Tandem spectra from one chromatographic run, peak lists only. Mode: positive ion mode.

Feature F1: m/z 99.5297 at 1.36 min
74.934 / 46 | 79.933 / 10 | 88.021 / 100 | 96.007 / 42 | 97.987 / 29

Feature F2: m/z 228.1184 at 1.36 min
84.045 / 18 | 86.098 / 17 | 99.076 / 16 | 114.090 / 39 | 115.093 / 18 | 117.077 / 16 | 118.084 / 20 | 119.082 / 15 | 141.957 / 16 | 163.112 / 18 |
183.110 / 27 | 186.955 / 27 | 191.141 / 16 | 228.118 / 100

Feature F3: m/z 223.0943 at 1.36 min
107.084 / 30 | 120.081 / 57 | 141.958 / 55 | 149.016 / 33 | 151.975 / 29 | 166.082 / 59 | 179.076 / 40 | 180.034 / 32 | 180.092 / 28 | 182.080 / 33 |
183.095 / 65 | 200.971 / 38 | 207.140 / 55 | 223.096 / 100

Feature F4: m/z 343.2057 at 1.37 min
105.030 / 16 | 164.080 / 14 | 183.018 / 19 | 183.098 / 100 | 185.005 / 14 | 197.085 / 14 | 199.089 / 19 | 228.129 / 14 | 233.065 / 14 | 260.024 / 14 |
285.064 / 14 | 300.106 / 15 | 304.073 / 15 | 327.201 / 16

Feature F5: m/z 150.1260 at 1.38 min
85.100 / 4 | 88.014 / 3 | 91.051 / 4 | 97.065 / 3 | 109.039 / 4 | 113.057 / 3 | 114.985 / 3 | 128.016 / 3 | 132.001 / 12 | 133.091 / 3 |
135.102 / 6 | 138.057 / 4 | 146.024 / 4 | 150.127 / 100

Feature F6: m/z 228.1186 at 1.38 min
97.101 / 22 | 99.044 / 18 | 114.094 / 35 | 115.102 / 21 | 116.071 / 19 | 117.967 / 21 | 176.082 / 24 | 181.989 / 19 | 183.116 / 25 | 197.094 / 25 |
198.135 / 22 | 209.050 / 19 | 211.917 / 20 | 228.121 / 100

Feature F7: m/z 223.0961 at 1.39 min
97.972 / 13 | 104.005 / 15 | 133.970 / 13 | 140.962 / 13 | 141.959 / 16 | 166.083 / 13 | 171.012 / 13 | 178.114 / 13 | 181.071 / 17 | 183.095 / 14 |
186.084 / 14 | 198.135 / 15 | 199.994 / 15 | 223.096 / 100

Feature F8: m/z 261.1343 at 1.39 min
84.962 / 16 | 86.095 / 21 | 132.102 / 24 | 143.107 / 14 | 147.002 / 18 | 159.151 / 14 | 170.115 / 15 | 181.122 / 17 | 183.097 / 26 | 185.008 / 15 |
214.142 / 16 | 217.150 / 18 | 243.033 / 14 | 261.133 / 100

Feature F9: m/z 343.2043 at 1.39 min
132.992 / 17 | 163.075 / 17 | 164.078 / 18 | 164.095 / 22 | 165.096 / 27 | 183.040 / 19 | 183.098 / 100 | 183.984 / 17 | 205.063 / 18 | 205.095 / 17 |
210.084 / 19 | 253.176 / 19 | 265.165 / 21 | 282.951 / 24

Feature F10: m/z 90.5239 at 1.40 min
79.014 / 76 | 88.001 / 27 | 88.021 / 100 | 88.057 / 10 | 88.096 / 17

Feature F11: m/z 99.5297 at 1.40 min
79.997 / 46 | 88.020 / 100

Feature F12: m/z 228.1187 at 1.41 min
97.965 / 19 | 113.963 / 20 | 114.091 / 27 | 115.028 / 19 | 138.045 / 20 | 167.996 / 19 | 169.041 / 19 | 169.088 / 26 | 183.114 / 100 | 205.098 / 21 |
210.061 / 21 | 211.099 / 19 | 211.135 / 30 | 228.121 / 90

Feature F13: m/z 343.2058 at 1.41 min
88.046 / 12 | 154.083 / 15 | 157.086 / 14 | 163.076 / 22 | 164.077 / 12 | 178.882 / 20 | 183.098 / 100 | 184.107 / 13 | 265.110 / 13 | 274.070 / 15 |
306.100 / 13 | 318.220 / 13 | 324.159 / 14 | 326.140 / 18

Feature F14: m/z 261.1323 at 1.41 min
101.000 / 14 | 132.104 / 16 | 158.990 / 12 | 162.036 / 11 | 169.021 / 10 | 173.040 / 11 | 181.050 / 11 | 198.118 / 12 | 233.069 / 10 | 237.060 / 13 |
240.054 / 14 | 243.131 / 13 | 245.122 / 12 | 261.131 / 100

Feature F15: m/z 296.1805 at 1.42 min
86.092 / 20 | 99.042 / 17 | 143.104 / 17 | 173.077 / 15 | 181.079 / 39 | 183.069 / 16 | 183.098 / 100 | 184.102 / 50 | 192.994 / 16 | 205.885 / 16 |
238.115 / 21 | 239.237 / 17 | 257.246 / 37 | 285.050 / 16

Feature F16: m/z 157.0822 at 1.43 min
103.023 / 9 | 106.987 / 7 | 107.082 / 10 | 111.012 / 10 | 111.078 / 9 | 112.075 / 10 | 115.044 / 11 | 120.031 / 9 | 139.036 / 10 | 139.078 / 10 |
140.073 / 10 | 141.087 / 11 | 154.031 / 9 | 157.083 / 100

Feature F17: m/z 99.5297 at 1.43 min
79.018 / 57 | 87.999 / 42 | 88.021 / 50 | 97.006 / 51 | 97.030 / 49 | 98.005 / 100

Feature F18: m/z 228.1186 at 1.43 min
114.091 / 52 | 114.972 / 24 | 115.102 / 27 | 123.041 / 25 | 127.973 / 25 | 141.956 / 32 | 163.937 / 25 | 169.082 / 42 | 183.112 / 88 | 184.112 / 25 |
191.064 / 25 | 207.140 / 33 | 211.102 / 28 | 228.119 / 100

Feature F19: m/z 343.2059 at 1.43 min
114.097 / 30 | 137.114 / 13 | 143.121 / 13 | 164.077 / 20 | 164.945 / 19 | 183.099 / 100 | 184.103 / 22 | 185.005 / 15 | 188.049 / 14 | 203.031 / 16 |
223.045 / 15 | 255.089 / 18 | 304.768 / 19 | 327.125 / 16

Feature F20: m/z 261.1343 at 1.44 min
114.090 / 24 | 123.078 / 22 | 125.988 / 22 | 143.107 / 20 | 144.108 / 19 | 168.055 / 21 | 170.117 / 20 | 183.104 / 27 | 198.112 / 21 | 218.127 / 18 |
242.025 / 20 | 243.038 / 21 | 245.122 / 20 | 261.134 / 100

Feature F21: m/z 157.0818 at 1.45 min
91.031 / 12 | 97.987 / 8 | 106.038 / 10 | 110.072 / 11 | 130.046 / 14 | 136.044 / 8 | 139.031 / 10 | 139.074 / 23 | 141.085 / 11 | 146.052 / 11 |
147.023 / 12 | 154.807 / 10 | 154.825 / 11 | 157.083 / 100

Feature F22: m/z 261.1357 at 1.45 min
86.103 / 66 | 114.088 / 57 | 130.046 / 100 | 132.101 / 69 | 143.112 / 69 | 144.103 / 55 | 162.072 / 68 | 175.934 / 52 | 180.087 / 52 | 183.101 / 62 |
189.123 / 63 | 220.869 / 67 | 229.036 / 60 | 235.084 / 54

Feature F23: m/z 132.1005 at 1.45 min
86.097 / 38 | 90.979 / 39 | 105.065 / 23 | 113.055 / 43 | 113.961 / 26 | 114.065 / 32 | 116.072 / 21 | 118.055 / 42 | 120.016 / 14 | 127.054 / 29 |
132.097 / 100

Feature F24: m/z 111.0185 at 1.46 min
77.998 / 48 | 79.017 / 53 | 85.931 / 54 | 87.999 / 41 | 88.021 / 100 | 90.021 / 38 | 91.024 / 56 | 93.068 / 52 | 97.010 / 54 | 97.028 / 75 |
98.008 / 55 | 99.012 / 48 | 100.008 / 52 | 101.034 / 52

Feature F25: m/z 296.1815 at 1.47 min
91.053 / 9 | 108.987 / 9 | 136.071 / 8 | 183.064 / 12 | 183.098 / 100 | 183.129 / 8 | 227.127 / 8 | 230.895 / 8 | 235.072 / 9 | 242.028 / 8 |
263.182 / 8 | 265.080 / 10 | 278.210 / 8 | 280.952 / 10

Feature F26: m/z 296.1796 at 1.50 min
120.076 / 12 | 159.973 / 9 | 179.034 / 12 | 181.082 / 10 | 183.098 / 100 | 184.099 / 14 | 185.101 / 20 | 192.080 / 11 | 199.057 / 10 | 223.777 / 9 |
227.061 / 10 | 257.051 / 11 | 275.085 / 12 | 296.176 / 9

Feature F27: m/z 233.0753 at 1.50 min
84.962 / 100 | 117.962 / 73 | 134.011 / 71 | 143.097 / 73 | 146.043 / 80 | 167.060 / 97 | 175.085 / 77 | 188.017 / 70 | 198.048 / 85 | 203.079 / 100 |
211.020 / 82 | 211.126 / 80 | 215.127 / 79 | 216.054 / 71

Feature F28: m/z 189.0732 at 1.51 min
99.048 / 21 | 115.960 / 17 | 118.064 / 30 | 119.067 / 17 | 125.098 / 21 | 125.987 / 18 | 143.103 / 17 | 144.079 / 34 | 145.080 / 19 | 145.922 / 17 |
146.059 / 100 | 147.064 / 27 | 152.076 / 23 | 170.069 / 17

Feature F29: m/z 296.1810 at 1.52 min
136.072 / 11 | 145.025 / 11 | 157.116 / 11 | 166.084 / 11 | 179.082 / 11 | 181.079 / 18 | 183.097 / 100 | 184.101 / 26 | 186.092 / 11 | 192.127 / 10 |
202.073 / 11 | 227.244 / 12 | 257.265 / 13 | 279.227 / 10

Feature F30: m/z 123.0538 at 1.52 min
79.012 / 51 | 79.076 / 8 | 88.021 / 40 | 91.028 / 61 | 92.980 / 51 | 93.068 / 15 | 99.903 / 11 | 100.029 / 76 | 100.132 / 6 | 102.029 / 54 |
104.009 / 46 | 111.033 / 46 | 123.053 / 100

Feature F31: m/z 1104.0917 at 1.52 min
181.085 / 13 | 183.098 / 100 | 184.099 / 11 | 185.084 / 11 | 407.832 / 14 | 482.463 / 14 | 590.642 / 13 | 595.028 / 11 | 663.699 / 11 | 755.112 / 18 |
826.680 / 14 | 855.585 / 18 | 884.733 / 11 | 944.023 / 14

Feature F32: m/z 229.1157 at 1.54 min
100.045 / 28 | 117.064 / 25 | 118.082 / 58 | 119.978 / 27 | 127.094 / 23 | 164.077 / 30 | 181.972 / 29 | 182.050 / 23 | 183.113 / 67 | 184.113 / 25 |
193.039 / 25 | 202.085 / 26 | 210.130 / 26 | 229.118 / 100

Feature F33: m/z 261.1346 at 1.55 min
86.110 / 58 | 90.974 / 48 | 110.068 / 50 | 127.110 / 51 | 130.053 / 49 | 132.104 / 100 | 143.107 / 50 | 143.109 / 50 | 143.119 / 61 | 150.121 / 48 |
183.095 / 60 | 197.052 / 53 | 243.127 / 58 | 245.076 / 51

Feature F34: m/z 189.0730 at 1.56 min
115.049 / 17 | 116.033 / 16 | 118.064 / 42 | 125.096 / 17 | 128.049 / 16 | 143.073 / 26 | 144.079 / 31 | 146.060 / 100 | 147.988 / 16 | 155.065 / 19 |
158.066 / 17 | 159.971 / 18 | 160.054 / 19 | 189.071 / 47

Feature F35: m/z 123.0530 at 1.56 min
79.017 / 18 | 86.055 / 4 | 88.022 / 21 | 90.903 / 16 | 91.027 / 21 | 97.026 / 19 | 98.109 / 7 | 100.033 / 15 | 102.994 / 12 | 111.035 / 23 |
123.056 / 100

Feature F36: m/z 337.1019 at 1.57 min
90.877 / 42 | 99.046 / 42 | 181.058 / 40 | 183.107 / 42 | 186.997 / 47 | 199.062 / 38 | 223.097 / 94 | 225.104 / 42 | 226.115 / 41 | 241.972 / 47 |
264.090 / 60 | 290.092 / 39 | 310.952 / 60 | 337.100 / 100

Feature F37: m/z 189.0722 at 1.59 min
118.065 / 34 | 125.995 / 13 | 136.074 / 11 | 143.076 / 18 | 144.079 / 28 | 145.058 / 12 | 146.059 / 100 | 147.065 / 21 | 155.986 / 13 | 170.014 / 12 |
170.058 / 23 | 179.900 / 14 | 181.055 / 13 | 189.074 / 24

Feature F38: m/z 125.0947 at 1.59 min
83.048 / 57 | 84.956 / 91 | 102.967 / 49 | 104.007 / 41 | 107.083 / 100 | 108.048 / 59 | 115.042 / 37 | 122.862 / 44 | 125.091 / 72

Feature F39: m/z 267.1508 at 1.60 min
85.105 / 76 | 95.087 / 76 | 97.101 / 79 | 120.083 / 89 | 123.092 / 75 | 137.081 / 75 | 202.070 / 78 | 209.113 / 82 | 225.089 / 96 | 232.021 / 93 |
237.081 / 89 | 249.114 / 78 | 249.139 / 92 | 262.024 / 100

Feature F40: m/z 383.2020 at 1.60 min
99.042 / 21 | 159.091 / 29 | 182.090 / 21 | 183.098 / 62 | 184.102 / 37 | 189.074 / 22 | 223.092 / 100 | 225.109 / 39 | 289.051 / 37 | 305.171 / 20 |
313.202 / 36 | 338.094 / 25 | 343.056 / 24 | 352.076 / 21

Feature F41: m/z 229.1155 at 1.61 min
84.042 / 13 | 115.962 / 14 | 118.085 / 40 | 126.948 / 14 | 151.038 / 15 | 165.923 / 14 | 180.028 / 13 | 183.111 / 35 | 184.110 / 13 | 185.065 / 14 |
186.951 / 14 | 207.146 / 17 | 212.105 / 17 | 229.117 / 100

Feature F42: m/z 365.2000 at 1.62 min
117.094 / 26 | 136.074 / 21 | 139.048 / 20 | 146.056 / 28 | 159.094 / 26 | 188.071 / 93 | 189.074 / 39 | 191.064 / 21 | 191.962 / 24 | 205.046 / 21 |
205.096 / 100 | 251.097 / 38 | 304.119 / 25 | 345.997 / 21

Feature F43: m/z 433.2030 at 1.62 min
136.086 / 24 | 143.102 / 50 | 146.069 / 33 | 188.065 / 73 | 205.096 / 100 | 209.159 / 23 | 227.183 / 25 | 229.122 / 21 | 233.078 / 27 | 272.027 / 27 |
295.186 / 24 | 307.139 / 22 | 354.178 / 21 | 391.102 / 23

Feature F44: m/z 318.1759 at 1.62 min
93.068 / 32 | 114.090 / 28 | 146.067 / 28 | 170.063 / 27 | 178.967 / 31 | 188.071 / 62 | 205.100 / 100 | 235.093 / 26 | 262.079 / 31 | 263.101 / 30 |
276.152 / 24 | 282.141 / 26 | 301.072 / 24 | 307.083 / 25

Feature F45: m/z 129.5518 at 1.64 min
83.045 / 37 | 83.086 / 39 | 97.971 / 50 | 100.035 / 14 | 109.037 / 100 | 111.018 / 21 | 111.043 / 50 | 118.051 / 45

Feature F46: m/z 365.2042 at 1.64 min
96.083 / 25 | 144.115 / 24 | 183.104 / 25 | 188.068 / 100 | 189.071 / 56 | 201.067 / 27 | 205.096 / 81 | 206.101 / 70 | 234.066 / 25 | 235.255 / 29 |
285.037 / 24 | 310.966 / 28 | 336.110 / 25 | 349.136 / 25

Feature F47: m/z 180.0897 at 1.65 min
92.966 / 48 | 95.083 / 52 | 136.111 / 43 | 139.043 / 42 | 142.978 / 35 | 147.040 / 48 | 149.040 / 49 | 157.973 / 39 | 158.970 / 33 | 162.001 / 38 |
168.011 / 42 | 170.094 / 41 | 171.084 / 100 | 180.087 / 48

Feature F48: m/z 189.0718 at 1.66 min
85.103 / 21 | 118.066 / 42 | 125.988 / 26 | 144.001 / 14 | 144.044 / 13 | 144.078 / 40 | 146.059 / 100 | 147.061 / 13 | 148.070 / 12 | 148.950 / 15 |
161.083 / 14 | 165.088 / 14 | 170.062 / 19 | 189.072 / 29

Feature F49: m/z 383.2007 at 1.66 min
181.082 / 25 | 183.098 / 100 | 187.036 / 26 | 187.981 / 23 | 205.099 / 55 | 223.093 / 40 | 224.102 / 26 | 225.107 / 57 | 225.131 / 23 | 235.048 / 24 |
252.070 / 30 | 252.110 / 26 | 268.171 / 25 | 313.202 / 25

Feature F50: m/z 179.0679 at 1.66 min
112.987 / 44 | 130.084 / 48 | 132.001 / 63 | 132.021 / 42 | 136.076 / 58 | 138.022 / 52 | 143.102 / 48 | 146.141 / 46 | 150.011 / 43 | 156.072 / 42 |
159.051 / 52 | 169.138 / 43 | 171.078 / 100 | 179.069 / 88

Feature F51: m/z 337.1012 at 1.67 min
183.102 / 46 | 188.066 / 45 | 209.070 / 34 | 223.061 / 39 | 223.093 / 100 | 224.108 / 41 | 225.110 / 55 | 257.061 / 34 | 257.118 / 38 | 261.049 / 36 |
277.165 / 36 | 291.114 / 45 | 293.061 / 41 | 337.100 / 80

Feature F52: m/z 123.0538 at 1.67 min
86.018 / 48 | 88.023 / 52 | 89.940 / 37 | 91.025 / 54 | 97.032 / 13 | 100.033 / 50 | 100.880 / 27 | 101.002 / 28 | 102.031 / 54 | 106.026 / 48 |
123.055 / 100

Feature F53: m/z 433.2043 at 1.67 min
127.015 / 19 | 145.077 / 22 | 146.062 / 25 | 155.107 / 27 | 167.037 / 22 | 188.069 / 83 | 205.097 / 100 | 223.093 / 23 | 228.115 / 21 | 231.071 / 21 |
311.044 / 20 | 319.261 / 20 | 347.104 / 21 | 348.270 / 20

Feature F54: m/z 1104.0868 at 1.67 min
114.107 / 15 | 181.084 / 17 | 183.100 / 100 | 183.134 / 18 | 184.099 / 29 | 188.069 / 19 | 340.980 / 16 | 419.102 / 15 | 553.606 / 15 | 611.397 / 17 |
758.967 / 20 | 781.997 / 22 | 813.747 / 17 | 965.378 / 17

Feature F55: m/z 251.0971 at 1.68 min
105.034 / 14 | 106.044 / 16 | 143.107 / 18 | 154.083 / 14 | 163.983 / 16 | 171.051 / 15 | 173.008 / 14 | 181.082 / 14 | 189.096 / 22 | 215.131 / 18 |
229.181 / 16 | 239.234 / 15 | 249.070 / 15 | 251.099 / 100

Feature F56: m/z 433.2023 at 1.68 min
134.043 / 22 | 183.107 / 24 | 188.067 / 100 | 199.069 / 22 | 205.095 / 83 | 225.113 / 20 | 227.082 / 24 | 229.114 / 20 | 231.182 / 21 | 261.078 / 21 |
280.066 / 21 | 321.085 / 20 | 341.238 / 19 | 356.113 / 23

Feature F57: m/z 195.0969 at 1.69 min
82.025 / 44 | 85.965 / 63 | 92.966 / 40 | 98.971 / 34 | 129.099 / 39 | 136.071 / 100 | 138.141 / 32 | 164.059 / 40 | 171.955 / 39 | 174.991 / 44 |
181.047 / 31 | 182.018 / 44 | 184.056 / 40 | 189.069 / 46

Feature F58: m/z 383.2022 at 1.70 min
181.088 / 38 | 183.100 / 87 | 223.094 / 100 | 223.132 / 38 | 224.095 / 85 | 225.108 / 77 | 225.140 / 48 | 233.038 / 54 | 234.060 / 39 | 254.073 / 50 |
267.058 / 38 | 292.031 / 40 | 293.148 / 38 | 336.227 / 38

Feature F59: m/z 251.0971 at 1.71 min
99.987 / 31 | 110.069 / 29 | 117.090 / 26 | 119.086 / 29 | 123.110 / 27 | 143.114 / 28 | 164.039 / 23 | 183.101 / 35 | 184.100 / 30 | 189.077 / 27 |
206.074 / 24 | 233.069 / 27 | 240.072 / 28 | 251.099 / 100

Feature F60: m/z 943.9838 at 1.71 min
249.058 / 59 | 273.112 / 60 | 415.934 / 74 | 460.106 / 76 | 493.091 / 89 | 580.745 / 100 | 585.488 / 71 | 595.198 / 60 | 645.617 / 81 | 652.945 / 80 |
676.957 / 64 | 688.632 / 93 | 696.946 / 76 | 729.042 / 84

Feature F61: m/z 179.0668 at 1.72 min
99.967 / 53 | 107.049 / 84 | 121.104 / 73 | 124.052 / 75 | 125.981 / 55 | 133.059 / 81 | 137.130 / 62 | 143.951 / 77 | 146.031 / 69 | 147.031 / 92 |
149.038 / 100 | 150.016 / 67 | 160.858 / 56 | 179.066 / 89

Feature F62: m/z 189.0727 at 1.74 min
115.053 / 34 | 121.962 / 42 | 125.990 / 39 | 131.035 / 34 | 143.076 / 43 | 146.059 / 100 | 156.036 / 32 | 164.999 / 41 | 167.063 / 38 | 168.047 / 32 |
170.057 / 55 | 177.032 / 48 | 177.109 / 35 | 179.114 / 36

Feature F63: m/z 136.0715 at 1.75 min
91.053 / 59 | 109.066 / 40 | 116.072 / 32 | 124.026 / 41 | 126.044 / 36 | 127.953 / 38 | 134.013 / 27 | 134.041 / 33 | 136.072 / 100

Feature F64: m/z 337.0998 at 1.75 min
137.064 / 50 | 179.074 / 44 | 181.086 / 56 | 183.102 / 58 | 218.116 / 51 | 226.031 / 47 | 268.077 / 58 | 273.036 / 53 | 295.036 / 52 | 297.186 / 48 |
305.679 / 48 | 313.002 / 51 | 318.949 / 53 | 337.102 / 100

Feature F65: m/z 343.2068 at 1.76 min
178.114 / 13 | 183.013 / 16 | 183.098 / 100 | 184.114 / 13 | 192.064 / 15 | 226.909 / 14 | 245.075 / 12 | 285.034 / 13 | 285.148 / 12 | 293.155 / 12 |
309.137 / 13 | 327.198 / 12 | 328.203 / 12 | 341.275 / 13

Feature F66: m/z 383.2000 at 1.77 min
169.083 / 27 | 183.098 / 44 | 223.092 / 100 | 224.098 / 55 | 225.119 / 59 | 241.100 / 35 | 252.076 / 41 | 253.080 / 33 | 280.059 / 40 | 295.184 / 37 |
314.137 / 27 | 321.203 / 26 | 331.216 / 35 | 359.207 / 43

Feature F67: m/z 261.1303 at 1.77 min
132.098 / 8 | 155.072 / 7 | 156.078 / 8 | 160.969 / 8 | 183.107 / 8 | 203.110 / 9 | 208.139 / 10 | 209.044 / 7 | 221.103 / 8 | 227.054 / 8 |
234.054 / 8 | 237.087 / 10 | 248.036 / 10 | 261.131 / 100

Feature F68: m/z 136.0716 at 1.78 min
81.065 / 22 | 83.056 / 20 | 88.040 / 20 | 88.958 / 19 | 93.064 / 19 | 99.971 / 25 | 118.042 / 20 | 124.050 / 34 | 125.034 / 27 | 136.072 / 100

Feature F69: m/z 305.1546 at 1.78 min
94.027 / 60 | 143.059 / 71 | 165.042 / 53 | 187.033 / 64 | 258.006 / 53 | 260.991 / 68 | 262.073 / 60 | 262.995 / 53 | 273.158 / 56 | 274.139 / 67 |
277.061 / 100 | 286.059 / 53 | 288.177 / 63 | 289.144 / 56

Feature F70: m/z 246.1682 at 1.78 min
97.069 / 35 | 107.055 / 32 | 118.083 / 29 | 128.018 / 26 | 139.001 / 28 | 169.086 / 28 | 174.028 / 28 | 175.054 / 28 | 187.098 / 33 | 196.020 / 37 |
202.124 / 33 | 221.014 / 27 | 229.123 / 30 | 246.171 / 100

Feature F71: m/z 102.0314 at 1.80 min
75.028 / 6 | 79.017 / 100 | 84.956 / 5 | 88.022 / 97 | 90.956 / 8 | 91.028 / 40 | 91.891 / 10 | 97.029 / 67 | 98.028 / 21 | 100.029 / 23

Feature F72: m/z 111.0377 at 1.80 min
79.017 / 100 | 87.000 / 33 | 88.020 / 57 | 90.994 / 32 | 97.028 / 31 | 98.008 / 32 | 99.012 / 75 | 100.014 / 38 | 100.033 / 30 | 101.010 / 36 |
101.024 / 31 | 106.012 / 33 | 106.036 / 33 | 109.031 / 41

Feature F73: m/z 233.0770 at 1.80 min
128.079 / 47 | 130.084 / 39 | 133.100 / 36 | 142.997 / 41 | 147.076 / 40 | 163.011 / 39 | 181.026 / 36 | 190.017 / 34 | 193.025 / 41 | 195.126 / 36 |
209.127 / 38 | 215.098 / 38 | 223.058 / 34 | 233.076 / 100

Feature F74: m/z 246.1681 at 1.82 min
85.026 / 20 | 86.031 / 19 | 115.115 / 18 | 128.984 / 23 | 146.062 / 18 | 149.092 / 19 | 175.109 / 27 | 187.093 / 22 | 190.981 / 20 | 199.066 / 38 |
216.974 / 21 | 217.065 / 26 | 229.163 / 20 | 246.170 / 100

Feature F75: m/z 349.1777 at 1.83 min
174.972 / 69 | 185.084 / 66 | 218.036 / 59 | 222.122 / 59 | 225.069 / 58 | 235.020 / 60 | 241.073 / 60 | 255.080 / 64 | 261.146 / 61 | 270.098 / 71 |
305.265 / 67 | 307.275 / 69 | 347.082 / 100 | 347.138 / 65

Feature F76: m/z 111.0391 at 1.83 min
77.995 / 42 | 87.001 / 44 | 88.005 / 65 | 97.030 / 54 | 97.954 / 54 | 99.011 / 60 | 99.028 / 54 | 100.013 / 100 | 100.031 / 62 | 101.009 / 46 |
109.018 / 61

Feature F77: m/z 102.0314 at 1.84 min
79.018 / 60 | 82.021 / 14 | 84.959 / 23 | 88.023 / 100 | 90.080 / 5 | 91.026 / 11 | 94.878 / 13 | 97.028 / 40 | 100.015 / 11 | 100.035 / 29

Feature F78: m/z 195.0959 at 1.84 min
89.061 / 32 | 108.956 / 18 | 109.099 / 20 | 130.999 / 27 | 136.073 / 52 | 138.041 / 29 | 148.041 / 30 | 151.032 / 28 | 152.046 / 24 | 153.944 / 28 |
154.966 / 26 | 163.950 / 27 | 187.041 / 27 | 195.098 / 100

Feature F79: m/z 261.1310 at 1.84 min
84.045 / 5 | 86.094 / 12 | 124.083 / 6 | 128.018 / 7 | 132.101 / 14 | 139.036 / 6 | 183.110 / 6 | 198.118 / 6 | 200.847 / 6 | 213.918 / 6 |
225.161 / 6 | 229.096 / 6 | 251.109 / 7 | 261.131 / 100

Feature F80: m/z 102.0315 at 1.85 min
75.008 / 8 | 79.016 / 36 | 82.018 / 15 | 84.014 / 8 | 84.957 / 10 | 88.022 / 100 | 91.026 / 15 | 95.011 / 6 | 97.027 / 8 | 100.031 / 8 |
102.031 / 7

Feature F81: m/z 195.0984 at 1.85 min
97.991 / 71 | 113.961 / 85 | 133.089 / 67 | 136.072 / 72 | 137.072 / 82 | 138.071 / 71 | 149.106 / 86 | 152.098 / 82 | 154.056 / 72 | 157.032 / 100 |
171.048 / 68 | 178.002 / 79 | 181.080 / 65 | 183.094 / 81

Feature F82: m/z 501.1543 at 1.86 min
167.073 / 81 | 194.008 / 71 | 225.027 / 79 | 233.084 / 61 | 250.993 / 79 | 258.093 / 70 | 260.188 / 81 | 278.014 / 91 | 279.004 / 61 | 301.065 / 68 |
323.994 / 100 | 324.109 / 82 | 325.127 / 66 | 343.112 / 86

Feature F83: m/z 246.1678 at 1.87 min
86.098 / 34 | 156.992 / 42 | 167.066 / 41 | 172.953 / 32 | 182.112 / 41 | 183.107 / 32 | 199.072 / 39 | 200.084 / 38 | 205.075 / 32 | 209.162 / 31 |
214.046 / 34 | 236.043 / 36 | 237.090 / 61 | 246.171 / 100

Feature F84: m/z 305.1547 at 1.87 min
112.084 / 12 | 138.058 / 12 | 145.054 / 11 | 151.042 / 12 | 169.045 / 11 | 170.097 / 12 | 191.064 / 11 | 205.092 / 12 | 232.143 / 12 | 239.074 / 12 |
239.130 / 11 | 259.053 / 12 | 277.064 / 12 | 305.157 / 100

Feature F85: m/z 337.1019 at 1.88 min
117.094 / 67 | 120.081 / 58 | 136.074 / 65 | 172.065 / 58 | 181.021 / 52 | 223.092 / 95 | 225.104 / 63 | 238.880 / 66 | 243.042 / 77 | 268.073 / 59 |
275.082 / 55 | 320.247 / 62 | 335.168 / 100 | 335.228 / 60

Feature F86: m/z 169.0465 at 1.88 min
111.081 / 36 | 113.967 / 39 | 128.020 / 33 | 130.014 / 34 | 139.036 / 38 | 139.055 / 34 | 148.039 / 40 | 150.998 / 35 | 151.032 / 36 | 155.050 / 42 |
159.068 / 46 | 166.041 / 37 | 167.040 / 53 | 169.049 / 100

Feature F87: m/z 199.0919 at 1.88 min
97.067 / 58 | 117.088 / 60 | 118.024 / 53 | 135.944 / 57 | 140.045 / 57 | 141.055 / 54 | 157.027 / 64 | 176.976 / 61 | 178.039 / 68 | 180.071 / 54 |
181.092 / 58 | 183.104 / 100 | 188.096 / 61 | 190.066 / 57

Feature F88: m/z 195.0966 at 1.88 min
97.995 / 47 | 105.069 / 27 | 108.970 / 19 | 112.031 / 37 | 119.082 / 22 | 136.073 / 23 | 153.042 / 29 | 159.078 / 25 | 173.061 / 27 | 173.095 / 30 |
174.073 / 21 | 176.040 / 25 | 177.116 / 30 | 195.099 / 100

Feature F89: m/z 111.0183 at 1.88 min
79.017 / 100 | 79.078 / 11 | 79.094 / 16 | 83.047 / 46 | 87.004 / 51 | 88.008 / 40 | 88.025 / 89 | 89.003 / 61 | 97.030 / 47 | 100.007 / 38 |
100.027 / 48 | 100.130 / 24 | 109.016 / 30

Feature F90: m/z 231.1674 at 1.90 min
93.066 / 78 | 115.045 / 69 | 133.029 / 77 | 138.101 / 66 | 139.003 / 67 | 155.097 / 65 | 164.019 / 78 | 188.129 / 73 | 190.959 / 73 | 197.119 / 77 |
198.068 / 83 | 198.138 / 100 | 200.087 / 70 | 231.169 / 94

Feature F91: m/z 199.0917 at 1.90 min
111.075 / 26 | 121.071 / 26 | 124.969 / 23 | 137.095 / 28 | 148.999 / 27 | 152.056 / 26 | 158.061 / 37 | 169.094 / 37 | 178.122 / 38 | 180.871 / 27 |
181.082 / 24 | 183.037 / 34 | 183.098 / 58 | 199.094 / 100

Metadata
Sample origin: Homo sapiens
Mass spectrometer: maXis
Run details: extract: ethanol-water (1:1); time: 4 months after first collection (Time2); material: hand skin swab; method: maXis Impact, ESI positive
Title: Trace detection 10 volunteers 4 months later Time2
